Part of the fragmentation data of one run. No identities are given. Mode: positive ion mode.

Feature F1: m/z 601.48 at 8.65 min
Dominant, > 25 % | 599.50	601.48
Intermediate, 5–25 % | 114.07	117.06	145.59	184.89	193.01	226.94	501.39	599.46

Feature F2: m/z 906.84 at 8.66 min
Dominant, > 25 % | 158.96	226.95	362.93	903.12
Intermediate, 5–25 % | 167.06	419.00	431.93	594.07	903.62	904.13

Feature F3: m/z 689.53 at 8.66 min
Dominant, > 25 % | 117.74	221.23	301.05	347.04	604.40	686.45	686.54	687.44	689.42	689.52

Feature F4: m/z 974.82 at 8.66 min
Dominant, > 25 % | 158.96	226.95	362.93	430.90	975.14
Intermediate, 5–25 % | 386.54	445.03	498.90	972.25	974.62

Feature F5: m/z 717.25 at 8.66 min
Dominant, > 25 % | 226.95	243.94	381.32	655.31	713.47	713.52	714.52	714.58	717.25	717.53

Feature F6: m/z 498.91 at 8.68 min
Dominant, > 25 % | 158.96	161.03	223.11	226.95	252.12	263.14	288.23	376.88	401.32	497.33

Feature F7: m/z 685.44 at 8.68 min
Dominant, > 25 % | 69.49	149.05	151.02	342.00	359.28	681.53	683.12	683.53	683.78	685.45

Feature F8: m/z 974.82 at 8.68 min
Dominant, > 25 % | 158.96	213.52	226.95	274.42	362.93	430.91	971.68	972.17	973.24	975.13

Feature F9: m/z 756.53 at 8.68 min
Dominant, > 25 % | 97.86	119.69	382.35	383.03	383.35	738.38	739.39	753.49	754.79	756.53

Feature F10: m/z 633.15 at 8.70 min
Dominant, > 25 % | 158.96	226.95	633.15
Intermediate, 5–25 % | 269.00	287.00	299.06	356.07	357.07	358.07	633.45

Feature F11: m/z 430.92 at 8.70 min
Dominant, > 25 % | 48.36	66.69	69.36	92.00	92.27	158.97	259.14	275.17	343.20	429.28

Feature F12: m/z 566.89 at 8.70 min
Dominant, > 25 % | 158.96	226.95	565.32
Intermediate, 5–25 % | 159.09	175.96	203.10	238.11	447.23	514.81	563.38

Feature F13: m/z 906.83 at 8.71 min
Dominant, > 25 % | 226.95	903.13
Intermediate, 5–25 % | 158.97	167.05	362.92	430.92	902.63	903.62	904.13	905.10

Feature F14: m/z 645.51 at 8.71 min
Dominant, > 25 % | 193.40	226.94	294.13	392.30	641.94	642.46	643.45	643.57	645.50	645.51

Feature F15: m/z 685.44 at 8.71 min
Dominant, > 25 % | 226.95	356.29	421.31	685.45
Intermediate, 5–25 % | 200.95	243.94	294.96	303.23	683.51	683.56

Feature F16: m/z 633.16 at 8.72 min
Dominant, > 25 % | 158.96	226.95	631.51	633.15	633.51
Intermediate, 5–25 % | 207.03	227.96	561.77	569.45	633.38

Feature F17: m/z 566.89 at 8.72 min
Dominant, > 25 % | 158.96	191.17	226.95
Intermediate, 5–25 % | 58.54	90.97	112.51	223.07	241.81	387.24	564.37

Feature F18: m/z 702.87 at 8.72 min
Dominant, > 25 % | 226.95
Intermediate, 5–25 % | 111.01	158.96	182.05	270.28	279.12	307.26	362.92	671.37	702.47

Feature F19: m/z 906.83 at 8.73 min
Dominant, > 25 % | 226.95	362.92	903.12	903.66
Intermediate, 5–25 % | 363.92	366.89	393.15	430.91	474.98	903.61

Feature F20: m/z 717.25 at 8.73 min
Dominant, > 25 % | 158.96	226.95	273.18	379.24	504.77	581.31	714.56	714.97	715.55	717.23

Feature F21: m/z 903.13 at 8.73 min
Dominant, > 25 % | 226.95	362.92	430.91	903.11
Intermediate, 5–25 % | 110.52	222.08	382.87	594.94	785.19	901.18

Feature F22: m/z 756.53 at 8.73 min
Dominant, > 25 % | 158.97	235.13	382.34	436.30	756.52	756.62
Intermediate, 5–25 % | 109.34	153.09	455.64	739.41

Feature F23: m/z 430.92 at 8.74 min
Dominant, > 25 % | 52.81	90.98	126.06	158.96	226.95	259.15	307.17	319.19	373.31	411.26

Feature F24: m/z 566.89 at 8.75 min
Dominant, > 25 % | 158.96	226.95	228.96	282.29
Intermediate, 5–25 % | 181.77	226.99	227.96	252.26	565.17	566.90

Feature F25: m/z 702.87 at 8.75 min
Dominant, > 25 % | 158.96	226.95	700.45
Intermediate, 5–25 % | 145.10	271.98	342.73	453.33	489.39	582.49	699.47

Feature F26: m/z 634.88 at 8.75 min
Dominant, > 25 % | 158.96	226.95
Intermediate, 5–25 % | 164.67	227.95	358.33	424.30	567.09	632.52	633.17	635.15

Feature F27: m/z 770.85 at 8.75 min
Dominant, > 25 % | 158.96	226.95	362.92
Intermediate, 5–25 % | 49.51	363.27	669.47	751.14	767.03	770.48	771.01

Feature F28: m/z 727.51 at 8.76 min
Dominant, > 25 % | 443.12	685.43	686.43	725.36	727.35	727.51
Intermediate, 5–25 % | 252.97	565.05	687.45	727.40

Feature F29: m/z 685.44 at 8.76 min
Dominant, > 25 % | 143.36	283.28	393.30	643.54	683.51	685.44	685.58
Intermediate, 5–25 % | 185.02	214.31	343.21

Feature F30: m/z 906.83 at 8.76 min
Dominant, > 25 % | 226.95	903.13	903.62	904.12
Intermediate, 5–25 % | 158.97	362.93	385.17	430.90	904.70	905.15

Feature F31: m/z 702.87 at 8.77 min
Dominant, > 25 % | 158.96	226.95
Intermediate, 5–25 % | 82.65	168.97	207.03	307.26	355.07	430.91	699.53	700.55

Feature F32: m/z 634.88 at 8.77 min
Dominant, > 25 % | 158.96	226.95	633.15
Intermediate, 5–25 % | 67.80	110.61	127.97	255.24	362.94	631.48	632.66

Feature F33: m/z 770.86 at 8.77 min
Dominant, > 25 % | 226.95
Intermediate, 5–25 % | 116.84	158.96	247.10	271.28	294.93	362.92	501.17	682.52	767.59

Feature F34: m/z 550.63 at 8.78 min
Dominant, > 25 % | 550.63
Intermediate, 5–25 % | 189.10	191.10	193.16	298.34	452.49	461.34	550.34	550.48	550.73

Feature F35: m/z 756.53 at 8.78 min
Dominant, > 25 % | 756.53
Intermediate, 5–25 % | 158.96	216.93	226.94	227.04	345.01	382.36	383.36	739.40	752.60

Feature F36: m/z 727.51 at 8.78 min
Dominant, > 25 % | 725.46	727.36	727.51
Intermediate, 5–25 % | 158.96	172.15	202.11	685.44	686.45	686.46	725.36

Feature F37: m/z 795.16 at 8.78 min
Dominant, > 25 % | 158.97	791.27	793.14	793.24	793.29	793.56	795.02	795.14	795.23	795.53

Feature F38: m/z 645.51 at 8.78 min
Dominant, > 25 % | 158.96	226.96	371.18	435.32	642.44	642.49	643.44	643.76	645.38	645.49

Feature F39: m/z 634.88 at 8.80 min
Dominant, > 25 % | 158.96	213.05	226.95	635.15
Intermediate, 5–25 % | 298.94	319.14	430.30	517.49	543.47	574.45

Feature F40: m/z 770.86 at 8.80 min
Dominant, > 25 % | 226.95
Intermediate, 5–25 % | 149.04	158.96	238.07	294.94	354.08	430.92	432.30	475.01	517.05

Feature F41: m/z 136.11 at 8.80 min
Dominant, > 25 % | 87.38	94.07	106.07	107.07	120.08	121.09	122.09	123.08	134.10	136.11

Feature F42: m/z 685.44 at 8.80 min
Dominant, > 25 % | 196.98	230.92	298.51	682.43	683.12	683.42	683.50	683.80	685.44	685.53

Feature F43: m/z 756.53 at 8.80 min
Dominant, > 25 % | 226.95	382.35	383.36	736.43	738.64	740.42	754.49	756.52
Intermediate, 5–25 % | 235.13	685.45

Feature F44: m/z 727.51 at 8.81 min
Dominant, > 25 % | 685.43	725.34	725.49	725.55	727.36	727.50
Intermediate, 5–25 % | 107.07	234.19	242.27	725.38

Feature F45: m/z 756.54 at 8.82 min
Dominant, > 25 % | 196.03	226.95	375.20	382.35	382.40	383.34	547.86	738.40	756.15	756.52

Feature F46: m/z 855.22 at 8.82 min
Dominant, > 25 % | 226.95	852.61	853.14	853.60	855.21
Intermediate, 5–25 % | 175.96	258.91	315.28	852.24	853.23

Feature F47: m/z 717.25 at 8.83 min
Dominant, > 25 % | 158.96	226.95	250.11	312.87	651.34	714.54	715.20	715.49	717.24	717.47

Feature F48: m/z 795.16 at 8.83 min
Dominant, > 25 % | 181.00	340.15	430.91	478.31	497.16	793.15	793.56	795.16	795.21	795.52

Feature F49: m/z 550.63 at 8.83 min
Dominant, > 25 % | 298.35	299.36	550.63
Intermediate, 5–25 % | 124.05	193.02	194.10	296.33	325.15	481.25	493.17

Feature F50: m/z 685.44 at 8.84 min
Dominant, > 25 % | 90.58	234.93	356.30	359.03	682.14	683.49	683.54	685.43	685.52	685.60

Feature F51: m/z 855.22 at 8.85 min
Dominant, > 25 % | 158.97	172.15	226.95	311.92	852.24	852.40	852.56	853.23	853.57	855.21

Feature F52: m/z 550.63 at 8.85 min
Dominant, > 25 % | 298.35	547.43	548.85	550.63
Intermediate, 5–25 % | 173.74	299.35	305.17	485.70	489.39	550.45

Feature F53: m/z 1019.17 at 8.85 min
Dominant, > 25 % | 158.97	172.16	226.95	270.98	303.12	542.82	569.39	632.86	989.68	1019.17

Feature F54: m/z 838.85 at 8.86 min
Dominant, > 25 % | 158.96	172.15	226.95	362.93	430.91	837.18
Intermediate, 5–25 % | 48.32	129.29	836.29	838.45

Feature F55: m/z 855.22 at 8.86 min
Dominant, > 25 % | 158.96	226.95	357.07	362.94	590.40	817.85	853.56	853.60	855.21	855.56

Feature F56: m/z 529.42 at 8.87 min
Dominant, > 25 % | 120.99	226.95	529.42
Intermediate, 5–25 % | 135.08	237.11	298.92	340.89	421.88	425.20	527.36

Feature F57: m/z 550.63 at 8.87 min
Dominant, > 25 % | 550.63
Intermediate, 5–25 % | 138.07	207.03	209.08	298.34	311.16	444.73	451.22	547.36	548.46

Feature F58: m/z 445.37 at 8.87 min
Dominant, > 25 % | 177.09	305.13	333.66	363.21	372.20	440.36	443.32	445.26	445.31	445.36

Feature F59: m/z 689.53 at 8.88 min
Dominant, > 25 % | 132.08	158.96	216.92	226.96	251.12	263.14	437.33	686.45	686.53	689.52

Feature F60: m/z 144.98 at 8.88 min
Dominant, > 25 % | 47.84	103.96	105.96	121.97	121.99	123.97	123.99	131.69	131.97	131.99

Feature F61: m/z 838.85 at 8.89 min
Dominant, > 25 % | 158.96	226.95	362.92
Intermediate, 5–25 % | 226.98	246.17	294.95	363.92	430.91	498.90	836.30

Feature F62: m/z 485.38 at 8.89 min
Dominant, > 25 % | 234.92	485.38
Intermediate, 5–25 % | 109.11	110.73	191.02	195.10	232.93	355.15	468.46	485.50

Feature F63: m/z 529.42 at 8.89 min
Dominant, > 25 % | 350.17	527.40	529.40	529.46
Intermediate, 5–25 % | 76.87	132.98	153.06	203.16	333.01	487.36

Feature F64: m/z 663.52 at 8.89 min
Dominant, > 25 % | 54.81	101.63	207.12	273.13	370.26	661.41	661.47	661.53	663.52	663.60

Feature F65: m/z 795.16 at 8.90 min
Dominant, > 25 % | 102.92	179.07	354.24	592.82	791.27	792.26	793.16	793.28	795.14	795.55

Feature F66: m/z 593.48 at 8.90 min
Dominant, > 25 % | 312.34	313.29	325.17	390.23	432.90	503.29	590.51	591.37	591.94	593.47

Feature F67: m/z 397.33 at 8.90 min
Dominant, > 25 % | 121.06	123.07	135.00	146.06	195.10	251.09	255.17	311.29	397.34	397.41

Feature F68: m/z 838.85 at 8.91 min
Dominant, > 25 % | 158.96	226.95	362.93
Intermediate, 5–25 % | 135.00	227.95	430.92	465.21	835.59	836.49	837.28

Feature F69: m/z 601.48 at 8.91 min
Dominant, > 25 % | 545.37	583.43	598.46	599.46	599.55	601.47	601.60
Intermediate, 5–25 % | 129.08	226.95	268.96

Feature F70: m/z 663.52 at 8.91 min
Dominant, > 25 % | 661.48	663.52
Intermediate, 5–25 % | 133.79	151.02	269.25	270.49	321.18	333.26	383.12	644.96

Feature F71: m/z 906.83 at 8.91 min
Dominant, > 25 % | 158.97	226.95	362.93	430.91	839.19	903.63
Intermediate, 5–25 % | 465.23	481.32	569.41	903.69

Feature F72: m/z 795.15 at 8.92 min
Dominant, > 25 % | 226.95	430.91	792.54	793.15	793.26	793.37	793.56	795.15	795.53
Intermediate, 5–25 % | 792.27

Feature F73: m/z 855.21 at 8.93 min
Dominant, > 25 % | 329.25	853.58	855.21	855.57
Intermediate, 5–25 % | 226.95	362.95	852.23	852.40	853.13	855.37

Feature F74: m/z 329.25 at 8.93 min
Dominant, > 25 % | 48.21	125.44	139.32	169.12	178.65	186.23	223.85	229.11	240.26	329.14

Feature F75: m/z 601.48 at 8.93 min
Dominant, > 25 % | 513.47	601.48
Intermediate, 5–25 % | 106.59	171.06	391.28	412.29	418.38	507.20	542.43	599.90

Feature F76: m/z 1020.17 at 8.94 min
Dominant, > 25 % | 164.09	226.95	382.35	465.25	876.13	1017.28	1018.24	1018.29	1020.16	1020.27

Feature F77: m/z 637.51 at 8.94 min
Dominant, > 25 % | 158.96	329.24	637.50
Intermediate, 5–25 % | 66.84	226.95	310.30	311.31	349.16	534.96	637.58

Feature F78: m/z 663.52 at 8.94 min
Dominant, > 25 % | 663.44	663.51
Intermediate, 5–25 % | 106.60	181.08	202.49	311.30	355.25	370.88	383.14	661.52

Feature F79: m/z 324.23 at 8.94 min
Dominant, > 25 % | 54.33	91.22	108.07	117.06	173.94	181.09	267.15	269.20	294.18	322.17

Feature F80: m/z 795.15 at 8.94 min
Dominant, > 25 % | 355.22	382.35	446.89	791.25	793.14	793.25	793.53	793.59	794.83	795.27

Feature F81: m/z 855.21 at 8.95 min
Dominant, > 25 % | 855.21
Intermediate, 5–25 % | 226.94	243.94	299.07	852.23	852.58	853.23	853.61	854.89	855.43

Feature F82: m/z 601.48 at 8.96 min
Dominant, > 25 % | 87.06	177.09	329.24	598.39	599.46	601.49
Intermediate, 5–25 % | 129.99	140.09	308.88	513.47

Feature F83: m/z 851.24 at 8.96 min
Dominant, > 25 % | 167.05	223.07	225.04	226.95	281.05	299.06	355.07	356.07	371.15	851.22

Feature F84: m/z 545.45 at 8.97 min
Dominant, > 25 % | 123.12	223.15	262.22	298.35	431.27	499.47	536.97	543.44	545.39	545.44

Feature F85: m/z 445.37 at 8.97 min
Dominant, > 25 % | 269.04	274.84	290.15	320.22	338.26	375.78	390.24	418.66	445.26	445.35

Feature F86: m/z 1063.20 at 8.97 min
Dominant, > 25 % | 226.95	294.98	1059.52	1060.33	1063.18	1063.37
Intermediate, 5–25 % | 571.49	713.41	1061.20	1061.29

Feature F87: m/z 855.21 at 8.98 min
Dominant, > 25 % | 855.21
Intermediate, 5–25 % | 210.21	226.95	287.00	590.42	613.49	852.43	853.24	853.57	855.58

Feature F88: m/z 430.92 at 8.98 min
Dominant, > 25 % | 123.04	135.05	149.04	226.96	243.02	289.50	343.23	371.20	388.28	431.26

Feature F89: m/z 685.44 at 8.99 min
Dominant, > 25 % | 149.04	158.96	169.03	172.15	412.94	435.32	563.38	682.12	685.43	685.50

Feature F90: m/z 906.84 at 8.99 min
Dominant, > 25 % | 158.96	226.95	362.93	430.91	903.12	903.63
Intermediate, 5–25 % | 114.49	167.62	329.25	578.03

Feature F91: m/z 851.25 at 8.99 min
Dominant, > 25 % | 223.06	224.06	225.04	226.95	281.05	299.06	355.07	359.03	848.58	851.22

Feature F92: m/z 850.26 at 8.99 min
Dominant, > 25 % | 225.04	226.95	281.05	285.01	299.06	299.11	355.07	359.02	361.03	372.10

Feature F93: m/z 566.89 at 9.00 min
Dominant, > 25 % | 90.97	158.96	226.95
Intermediate, 5–25 % | 80.86	104.65	132.68	176.98	285.23	309.26	564.40

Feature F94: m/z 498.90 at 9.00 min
Dominant, > 25 % | 68.28	90.98	113.67	158.96	162.95	199.08	221.13	226.98	408.83	496.34

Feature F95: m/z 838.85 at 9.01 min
Dominant, > 25 % | 158.96	226.95	362.93
Intermediate, 5–25 % | 294.94	430.91	835.59	836.29	836.62	839.17	839.22

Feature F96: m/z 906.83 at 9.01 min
Dominant, > 25 % | 226.95	362.92	430.91
Intermediate, 5–25 % | 158.96	355.07	498.89	498.92	903.11	903.62	904.11

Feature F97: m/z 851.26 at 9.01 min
Dominant, > 25 % | 149.04	223.06	226.95	281.05	285.01	299.06	341.02	355.07	356.07	359.03

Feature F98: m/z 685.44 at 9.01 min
Dominant, > 25 % | 226.95	359.02	423.29	437.32	619.48	627.53	681.92	682.82	685.43	685.59

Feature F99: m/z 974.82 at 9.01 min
Dominant, > 25 % | 226.95	362.93	430.92
Intermediate, 5–25 % | 116.01	267.11	598.05	634.96	938.67	973.25	975.14

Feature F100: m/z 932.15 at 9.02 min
Dominant, > 25 % | 50.02	137.06	226.95	382.36	420.89	465.22	466.64	900.55	930.49	932.15

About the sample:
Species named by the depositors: Actinomyces
Instrument: maXis
Title: ICBG Stuffs Upload
Repository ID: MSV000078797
